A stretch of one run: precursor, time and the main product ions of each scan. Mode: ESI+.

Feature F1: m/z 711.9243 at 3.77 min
711.923:845 709.944:230 709.451:268 708.375:106 703.403:192 661.430:99 602.604:96 599.051:109 588.287:104 535.251:101 505.957:116 375.225:91 276.148:109 265.174:137 263.165:86 254.141:89 221.141:329 179.126:157 178.119:134 177.111:445 145.078:89 134.088:99 133.085:895 121.085:94 117.087:91 103.036:134 89.057:999 87.042:245

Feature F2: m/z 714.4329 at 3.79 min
712.425:326 711.920:345 711.370:86 573.341:75 508.263:99 463.306:84 441.270:147 327.210:76 278.184:76 265.167:112 263.144:110 253.165:95 243.153:157 222.143:127 221.140:326 211.103:82 199.121:170 180.848:76 177.112:322 155.100:168 146.087:71 144.077:281 134.087:171 133.085:999 129.061:97 102.068:102 89.058:317 87.043:75

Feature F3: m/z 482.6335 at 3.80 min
480.259:56 437.233:99 437.185:61 371.226:106 342.187:56 283.183:65 265.169:96 221.139:248 215.130:77 199.128:188 188.103:65 177.112:600 168.110:128 166.091:119 155.104:240 146.090:123 144.075:58 134.085:68 133.085:999 131.072:122 124.080:329 103.069:72 103.037:95 102.067:155 90.062:68 89.059:970 87.042:184 80.053:158

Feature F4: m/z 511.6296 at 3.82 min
497.294:101 388.179:63 305.161:107 287.167:82 279.818:64 265.163:76 250.812:63 232.131:83 221.134:251 218.101:58 215.130:189 211.119:58 210.118:91 188.104:278 177.113:679 175.098:104 166.089:478 155.099:133 146.095:106 144.078:176 137.060:65 133.084:719 124.081:145 107.066:74 102.067:193 99.082:80 89.058:999 87.043:131

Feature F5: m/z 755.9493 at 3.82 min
755.954:999 753.969:256 753.476:297 753.384:151 747.454:104 745.460:89 734.388:102 703.766:89 416.918:97 407.257:104 353.223:89 349.178:97 324.146:97 268.180:89 254.141:91 243.151:235 238.164:86 221.140:104 210.122:89 199.127:123 199.106:117 177.111:404 149.021:91 146.096:198 144.078:180 133.087:769 131.066:107 89.058:378

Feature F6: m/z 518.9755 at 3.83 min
515.938:82 394.212:80 298.170:83 254.143:331 243.155:148 232.129:318 222.139:95 221.137:466 215.130:92 210.120:119 204.776:157 199.129:169 188.103:318 178.121:117 177.112:812 175.102:85 166.088:431 160.047:85 155.101:151 144.077:454 134.087:165 133.085:868 131.066:132 124.077:153 117.090:98 90.064:98 89.058:999 87.044:165

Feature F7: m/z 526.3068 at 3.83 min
524.247:143 521.298:230 520.976:213 520.629:146 353.219:156 323.862:137 309.182:153 298.169:356 283.172:236 265.816:130 265.158:170 254.142:190 253.787:127 235.794:186 233.066:163 221.139:226 209.770:190 188.104:396 181.100:137 178.110:130 177.110:376 166.090:296 146.095:140 144.079:370 133.085:802 97.067:127 89.058:999

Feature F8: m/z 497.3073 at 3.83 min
481.276:67 479.257:53 397.141:56 315.093:56 261.132:70 259.166:64 254.138:73 243.150:103 221.138:170 215.127:224 206.114:72 195.089:61 191.085:92 177.113:277 175.093:73 168.055:55 155.101:346 146.097:115 133.086:999 131.068:106 129.055:103 124.080:106 107.066:117 103.035:76 102.069:217 89.058:472 87.044:226 80.054:78

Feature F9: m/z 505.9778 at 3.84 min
504.262:29 307.177:30 283.177:30 232.135:47 221.139:164 210.116:82 199.123:140 177.112:590 176.094:38 175.097:108 168.105:76 166.092:70 164.107:100 155.098:473 146.093:171 134.089:28 133.085:999 131.069:91 124.080:206 111.073:58 107.067:60 103.035:34 102.101:30 102.068:251 90.061:55 89.058:845 87.043:114 80.052:139

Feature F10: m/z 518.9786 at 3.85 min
415.257:35 397.241:34 371.207:38 254.136:33 243.150:112 239.148:43 221.138:226 213.214:37 210.117:64 201.112:35 199.123:130 190.121:35 178.116:47 177.112:597 175.093:37 168.107:52 155.098:382 146.094:161 144.075:66 134.088:50 133.086:999 131.069:63 124.079:240 117.090:53 102.066:260 89.058:843 87.043:212 80.052:119

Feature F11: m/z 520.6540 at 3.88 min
511.796:84 306.165:84 287.193:116 254.141:138 243.147:160 232.128:84 222.157:96 221.138:369 205.063:84 203.104:98 199.123:509 178.111:288 177.116:480 176.098:86 175.096:108 164.106:106 155.100:332 133.085:999 131.071:180 124.081:371 120.076:89 117.090:162 111.139:91 102.068:285 98.064:84 89.058:866 87.041:182 80.053:340

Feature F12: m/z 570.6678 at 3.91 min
567.313:75 563.018:114 393.215:140 323.845:96 305.151:86 287.141:93 280.153:77 279.821:103 270.842:79 254.142:89 243.155:169 232.126:164 221.141:147 199.125:288 178.112:105 177.111:639 155.098:358 146.099:75 144.075:356 133.084:999 133.058:75 131.067:91 124.078:84 117.089:93 103.034:87 102.066:98 89.058:981 87.041:103

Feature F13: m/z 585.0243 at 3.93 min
579.666:116 579.349:120 523.268:107 327.135:129 309.189:134 265.167:132 243.146:94 232.125:186 221.139:572 215.125:178 210.118:202 199.138:191 195.092:126 188.104:322 178.118:115 177.111:682 175.097:131 166.089:287 155.099:145 146.094:142 144.078:290 134.088:102 133.085:999 124.081:191 117.090:110 102.068:167 89.058:728 87.044:234

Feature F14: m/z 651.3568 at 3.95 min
651.358:999 649.315:30 633.366:29 509.240:22 480.281:24 469.176:27 468.067:22 463.259:34 460.150:22 402.980:21 386.226:25 375.255:22 373.204:25 371.972:22 362.103:29 337.138:128 321.208:21 317.096:22 292.084:28 273.077:21 254.136:28 237.077:26 221.138:33 210.120:25 166.085:22 133.089:37 117.085:31 89.069:34

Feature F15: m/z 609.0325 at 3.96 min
606.324:89 547.338:61 485.297:91 459.304:64 407.174:71 384.239:64 322.196:112 320.188:72 315.123:72 304.164:72 303.168:112 265.168:182 221.138:312 210.115:125 199.128:213 188.106:80 180.101:170 177.113:642 175.092:74 166.088:121 155.097:338 146.089:64 133.084:999 124.079:288 102.066:113 89.059:598 87.041:96 80.054:185

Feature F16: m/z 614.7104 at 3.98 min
613.196:114 612.347:214 612.276:125 612.189:103 452.263:100 446.763:160 305.184:165 302.182:122 288.177:144 287.169:114 275.133:114 270.115:116 265.165:152 213.789:108 212.144:130 199.123:149 188.103:479 177.112:999 155.100:498 147.064:127 146.095:122 144.070:184 134.088:187 133.086:723 131.073:106 102.062:133 89.059:577 80.054:144

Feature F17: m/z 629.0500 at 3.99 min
623.359:153 621.705:119 621.292:158 577.662:119 553.330:144 513.074:128 397.232:155 371.222:114 323.847:203 311.051:139 291.169:241 276.158:247 250.163:114 243.153:430 232.135:194 221.138:241 219.123:139 210.119:247 188.930:128 180.103:117 177.111:511 168.107:208 144.075:153 133.085:999 131.069:122 124.077:225 89.060:652 87.041:122

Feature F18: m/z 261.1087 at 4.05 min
219.100:571 186.030:642 176.953:642 171.139:476 156.995:476 152.926:476 150.035:785 131.007:452 120.081:999

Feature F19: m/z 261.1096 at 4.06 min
261.113:999 259.121:36 255.085:51 248.045:109 246.048:68 239.106:58 219.111:101 217.091:43 211.135:49 177.050:92 145.053:39 107.043:58 81.070:34

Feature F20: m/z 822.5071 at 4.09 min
822.508:898 820.304:98 816.512:121 776.225:95 768.383:105 729.279:138 704.408:131 695.006:102 601.305:128 581.460:98 528.227:121 495.307:144 456.169:131 451.127:111 430.119:105 404.224:108 400.108:108 353.771:108 303.181:124 259.152:220 216.126:98 215.129:999 215.055:88 207.076:95 197.118:108 177.125:167 155.082:95 133.080:115

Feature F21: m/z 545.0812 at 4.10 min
543.283:78 479.260:85 297.118:116 285.848:108 284.182:76 283.177:133 265.163:118 254.142:74 232.129:125 226.819:95 221.143:78 210.120:108 199.125:194 188.101:160 179.111:103 177.111:450 175.095:129 168.106:249 164.104:76 155.099:110 152.030:112 133.085:999 131.069:82 124.085:122 102.065:251 89.059:676 87.042:213 80.054:262

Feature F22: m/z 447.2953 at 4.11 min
447.293:999 445.284:28 441.281:20 430.336:23 429.123:62 429.087:33 427.229:64 385.082:28 347.119:22 312.671:25 299.162:19 269.065:22 237.076:25 233.077:24 221.142:26 217.127:22 215.128:32 210.115:24 193.049:93 189.115:23 168.100:22 167.070:21 166.089:24 149.023:29 145.097:21 107.082:32 80.053:21 79.052:32

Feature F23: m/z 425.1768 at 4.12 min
425.176:999 423.212:36 380.152:31 377.009:26 368.221:28 365.156:180 305.134:35 265.142:36 260.144:28 253.109:25 216.099:25 215.125:35 189.162:33 187.113:26 175.132:97 173.125:29 166.087:27 163.109:56 163.074:28 159.120:30 144.114:25 121.102:29 117.090:123 113.062:36 111.111:30 107.084:28 99.083:28 97.065:25

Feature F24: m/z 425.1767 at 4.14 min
425.175:999 423.168:76 413.163:69 409.262:62 407.191:62 404.154:64 398.930:67 390.891:64 382.683:62 373.164:60 339.199:71 305.130:69 301.196:55 259.219:64 250.099:60 231.141:69 227.074:55 223.133:60 215.122:96 210.108:73 202.167:60 189.113:99 175.140:200 174.054:76 143.104:62 125.100:62 117.091:278 83.089:60

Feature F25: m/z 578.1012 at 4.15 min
558.616:130 537.022:112 514.702:115 457.769:118 397.254:133 359.682:201 276.141:118 265.166:124 243.149:266 221.133:136 219.122:139 217.105:145 199.130:313 197.059:118 190.118:183 177.111:148 175.085:124 168.106:154 155.095:219 151.072:139 146.091:160 133.084:612 125.098:121 124.078:325 119.047:109 102.067:541 89.057:999 87.044:266

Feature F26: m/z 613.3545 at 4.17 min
613.349:168 558.018:42 431.108:42 399.258:45 348.731:40 305.186:277 300.844:43 265.166:46 221.139:62 201.108:38 200.130:39 199.125:102 181.109:47 180.102:999 177.114:114 168.106:118 159.102:39 155.096:53 138.063:49 133.086:392 131.069:135 126.090:57 124.081:100 117.088:45 102.947:38 102.071:46 89.058:246 87.043:74

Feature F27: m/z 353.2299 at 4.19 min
353.229:999 351.184:70 351.147:80 328.727:67 316.176:45 309.174:55 305.126:169 295.168:52 293.235:62 293.132:119 291.152:50 291.015:50 287.112:107 273.122:60 264.140:77 215.056:62 206.120:42 195.066:42 190.016:47 167.099:80 161.137:112 146.103:70 117.069:80

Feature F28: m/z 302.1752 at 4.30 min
302.176:999 300.159:56 285.076:29 284.913:33 283.173:37 279.067:32 259.277:46 248.200:33 243.155:41 238.171:28 231.137:32 217.125:29 215.065:46 213.096:26 207.061:36 206.993:46 190.088:65 180.143:57 180.128:41 169.062:120 165.106:34 162.123:44 154.135:50 142.073:41 138.090:64 123.045:30 121.088:26 112.073:138

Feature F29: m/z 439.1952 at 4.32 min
439.195:999 437.244:49 437.177:56 419.314:76 411.221:56 379.171:299 377.172:52 366.687:49 365.267:54 359.181:52 347.180:45 339.273:52 336.112:56 325.223:45 319.151:78 311.196:45 298.181:42 252.998:57 242.132:47 235.106:42 224.152:71 213.160:45 191.031:43 181.156:57 175.112:42 137.094:52 131.079:50 119.088:80

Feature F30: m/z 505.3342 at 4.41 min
505.334:999 503.291:20 503.248:12 469.346:15 467.300:12 446.329:15 429.208:12 428.156:16 384.090:13 377.150:12 372.213:12 359.194:12 293.183:14 276.163:20 265.135:12 238.071:13 225.174:15 210.113:12 149.102:13 144.187:15 144.074:14 139.075:12 133.084:25 130.054:24 108.088:14 95.045:12 89.053:14 80.053:14

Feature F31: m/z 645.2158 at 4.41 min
645.211:999 643.371:79 641.274:50 627.271:61 607.312:56 602.212:49 601.448:56 586.017:50 521.617:61 521.322:49 498.216:49 473.260:65 457.143:50 385.216:50 359.994:49 330.184:70 325.107:49 227.054:57 226.127:66 225.116:84 218.127:54 177.114:90 173.073:50 160.088:52 146.108:50 140.071:57 136.115:59 133.087:110

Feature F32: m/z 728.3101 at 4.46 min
728.317:791 726.411:340 726.328:153 725.251:160 719.361:114 711.289:378 667.176:121 643.662:114 495.207:125 487.179:128 473.142:111 429.115:121 427.180:132 419.236:114 390.167:114 386.097:288 385.092:999 384.148:149 360.074:128 341.064:232 297.040:135 281.100:187 265.157:170 237.076:111 193.054:146 140.006:108 131.067:163 129.071:184

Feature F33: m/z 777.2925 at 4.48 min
777.295:999 774.332:68 773.339:95 756.301:38 725.743:35 713.385:35 673.815:49 620.221:39 618.386:39 613.940:40 503.798:78 419.214:48 411.901:45 399.089:56 386.094:34 385.080:37 359.073:39 326.009:50 314.917:37 287.183:44 282.108:39 241.082:43 240.065:51 215.033:79 195.073:37 193.048:43 175.037:42 133.088:55

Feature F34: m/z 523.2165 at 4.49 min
523.217:999 515.302:89 498.480:68 491.015:75 464.198:208 463.207:169 447.173:71 445.228:64 403.219:64 403.154:68 394.171:91 380.132:73 378.082:87 344.151:91 343.166:155 325.194:87 301.713:87 299.193:68 278.092:64 268.060:71 255.048:98 213.125:64 195.036:64 193.072:78 163.153:89 161.089:68 145.084:73 99.079:64

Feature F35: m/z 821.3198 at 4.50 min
821.322:999 819.374:41 818.391:43 817.358:85 817.222:34 775.148:32 753.778:31 730.855:36 579.262:33 547.175:31 520.847:31 473.143:32 430.127:51 429.129:36 388.218:33 387.089:43 386.099:102 359.071:33 341.141:34 341.066:66 301.850:41 237.075:50 218.111:31 215.034:48 213.113:39 180.097:41 150.025:31 129.070:31

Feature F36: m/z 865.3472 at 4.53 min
865.347:999 863.391:31 862.407:62 861.408:51 859.480:36 828.446:29 814.364:29 785.358:35 773.923:31 691.963:31 679.207:31 672.704:30 669.237:32 595.342:32 582.899:31 555.266:43 474.139:51 430.113:28 387.080:29 386.100:49 385.104:60 367.166:29 363.171:40 307.187:37 209.147:28 178.085:31 155.063:31 89.059:38

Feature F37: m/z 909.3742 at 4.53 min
909.375:999 907.418:36 906.457:61 905.422:149 889.403:39 883.474:39 861.881:36 696.407:40 605.009:46 535.327:38 509.205:45 507.282:45 500.303:38 474.137:53 430.125:38 429.125:55 386.090:70 385.089:77 363.300:36 359.078:39 304.176:43 295.109:39 215.034:49 193.043:40 176.093:35 163.072:44 138.057:36 87.091:45

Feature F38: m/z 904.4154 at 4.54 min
904.422:999 901.414:99 900.403:94 892.503:118 891.242:91 888.387:149 887.397:242 754.312:135 696.106:94 625.692:102 624.342:113 561.209:94 513.298:91 473.147:157 443.196:105 429.118:550 411.107:127 386.100:110 385.092:586 360.084:94 341.068:121 292.126:96 219.060:132 205.103:107 193.048:418 177.109:146 145.062:107 96.093:91

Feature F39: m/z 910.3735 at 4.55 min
910.374:999 865.388:65 846.969:65 813.329:60 791.355:60 744.889:60 729.337:80 661.377:65 635.335:60 635.146:82 573.288:72 553.295:72 524.279:60 495.231:80 476.157:65 456.749:72 436.280:102 421.243:75 385.100:77 385.064:65 345.163:60 279.167:80 266.948:60 250.993:90 232.178:75 215.032:132 165.128:67 139.075:60

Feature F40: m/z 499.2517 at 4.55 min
499.254:999 497.269:80 497.224:105 497.196:109 463.208:67 431.070:69 427.238:71 422.263:62 398.321:71 387.147:89 381.189:62 317.114:73 310.014:62 261.151:62 240.157:69 227.068:78 225.146:67 221.138:69 217.158:85 211.094:71 201.129:85 191.103:69 186.061:65 176.144:62 147.126:71 147.071:65 115.076:120 87.043:67

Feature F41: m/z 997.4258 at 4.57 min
997.431:999 994.483:217 994.312:87 993.460:217 939.460:127 853.374:87 813.329:140 811.369:117 809.626:107 807.922:104 757.930:80 636.211:94 605.529:80 595.340:107 555.993:84 550.738:94 522.314:94 489.201:90 447.159:90 385.102:90 356.160:110 263.086:97 223.153:110 194.115:107 193.051:87 155.071:144 133.098:137 107.087:107

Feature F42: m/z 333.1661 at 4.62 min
333.166:999 331.194:83 315.200:39 292.198:73 279.239:54 269.217:54 255.161:118 231.082:56 227.204:152 213.146:51 206.112:64 203.934:49 200.079:71 177.135:69 162.089:113 99.985:49 95.080:69 85.064:88

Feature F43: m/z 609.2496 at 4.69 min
609.257:999 607.372:214 606.360:142 550.248:87 549.225:261 537.206:84 525.287:92 489.233:113 441.248:84 379.172:103 349.878:100 309.144:243 298.164:84 250.160:84 228.151:87 227.146:145 221.159:84 190.119:84 169.103:158 166.090:108 165.136:95 148.128:87 143.085:108 131.079:148 117.075:90 93.069:124 91.053:84 89.061:235

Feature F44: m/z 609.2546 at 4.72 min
609.246:999 607.281:153 606.837:132 606.331:129 551.220:110 550.230:164 549.252:166 549.200:126 514.047:89 490.219:91 489.203:279 429.207:91 429.169:107 409.251:142 390.723:97 361.210:91 340.189:107 316.149:78 241.021:78 212.121:78 211.039:83 199.126:193 185.066:81 159.086:86 147.111:86 133.084:83 128.062:94 90.978:81

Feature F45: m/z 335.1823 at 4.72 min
335.186:999 333.206:127 311.050:58 292.191:77 228.204:63 227.197:151 196.124:85 179.105:77 179.071:61 150.136:55 149.013:58 123.086:94 107.078:52 95.085:72 87.045:118

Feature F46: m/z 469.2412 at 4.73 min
469.239:999 467.294:55 467.270:53 467.203:114 466.266:53 466.234:109 466.204:71 453.138:41 432.164:46 431.278:44 389.139:42 380.685:52 377.280:35 365.090:39 308.155:39 261.127:41 248.169:36 237.183:41 236.117:44 207.093:53 195.097:50 187.145:36 148.120:50 146.092:61 145.085:36 134.063:46 95.085:42 80.948:58

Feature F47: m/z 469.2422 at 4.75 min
469.246:999 467.309:107 467.229:278 467.163:139 443.886:107 435.159:97 424.095:181 409.175:126 407.223:126 393.140:103 355.226:91 349.185:84 341.106:129 332.170:91 316.144:152 315.204:91 287.190:116 260.133:81 259.213:97 259.121:110 215.123:87 201.164:107 193.159:91 191.142:81 169.084:103 149.131:84 133.100:78 106.071:81

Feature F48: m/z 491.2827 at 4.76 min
489.243:159 489.167:60 474.272:104 473.285:232 473.219:64 456.560:67 455.245:62 352.240:58 316.006:78 303.179:403 281.105:74 259.163:124 249.090:60 237.132:64 227.183:60 216.129:106 215.128:999 212.096:71 208.104:90 175.029:58 169.093:67 165.091:67 155.121:67 143.106:74 125.098:58 116.071:60 91.052:60 89.057:64

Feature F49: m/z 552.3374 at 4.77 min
518.309:81 517.302:381 517.152:44 512.263:50 502.810:50 385.377:46 380.134:61 348.177:50 347.203:142 310.259:59 303.174:59 259.151:56 253.145:50 247.023:49 232.970:46 216.129:100 215.128:999 210.084:50 197.118:76 192.005:46 189.120:46 177.113:65 173.152:52 166.087:46 137.133:49 125.093:94 119.086:49 89.056:137

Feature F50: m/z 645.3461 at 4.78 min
645.345:999 643.462:18 642.300:18 612.792:19 604.020:20 602.704:19 599.326:16 576.602:17 483.244:17 475.181:16 467.236:22 407.213:29 359.090:24 348.992:20 345.156:15 245.148:16 229.155:18 218.134:17 216.137:17 215.112:16 191.011:16 147.080:25 146.094:18 145.099:17 141.052:18 137.133:20 89.061:29 87.044:15

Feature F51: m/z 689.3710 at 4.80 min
689.370:999 687.845:25 686.448:54 685.871:30 648.261:32 619.107:28 571.250:31 561.356:24 546.252:30 530.269:31 482.267:37 441.285:25 397.186:30 383.156:23 381.209:26 380.106:25 355.259:25 353.121:23 289.253:25 259.145:23 230.146:25 216.130:39 186.101:25 183.133:26 155.073:50 132.099:25 131.067:26 121.062:30

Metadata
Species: Homo sapiens
Instrument: maXis
Study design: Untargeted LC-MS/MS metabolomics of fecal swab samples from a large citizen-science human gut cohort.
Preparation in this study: Dry fecal swabs extracted in 90% ethanol, resuspended in 50% methanol; reverse-phase C18 LC, positive electrospray, qTOF (maXis).
Run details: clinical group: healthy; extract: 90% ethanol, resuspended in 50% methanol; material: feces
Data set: AmericanGut3K dataset
